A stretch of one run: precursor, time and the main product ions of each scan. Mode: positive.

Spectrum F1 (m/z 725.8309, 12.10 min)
[117.0909,24]
[389.2606,12]
[438.2843,14]
[447.2964,13]
[467.3104,29]
[467.8097,17]
[505.3385,12]
[525.3469,15]
[679.4539,16]
[725.8320,999]

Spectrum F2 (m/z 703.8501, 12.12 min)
[108.0852,131]
[117.0893,151]
[184.0730,116]
[365.1359,999]
[366.1414,137]

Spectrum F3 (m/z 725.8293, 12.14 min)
[409.2675,8]
[438.2861,15]
[438.7874,9]
[447.2911,8]
[467.3089,14]
[467.8095,9]
[505.3362,11]
[525.3533,12]
[621.4151,8]
[725.8298,999]

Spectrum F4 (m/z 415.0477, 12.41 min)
[105.0334,263]
[149.0599,999]
[150.0627,96]
[150.9834,125]
[195.0112,76]
[212.9838,135]
[220.9896,47]
[239.0003,213]
[265.0150,68]
[283.0259,289]

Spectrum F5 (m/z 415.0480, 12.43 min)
[105.0327,341]
[149.0591,999]
[150.0629,63]
[150.9832,117]
[168.9941,52]
[195.0091,78]
[212.9859,140]
[230.9961,56]
[238.9999,174]
[283.0271,298]

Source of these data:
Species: Homo sapiens
MS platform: maXis
Preparation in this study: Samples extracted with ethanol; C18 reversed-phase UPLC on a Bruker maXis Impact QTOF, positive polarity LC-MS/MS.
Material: skin swab
Method: C18 RP-UPLC maXis Impact positive mode
Clinical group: healthy late preterm infant
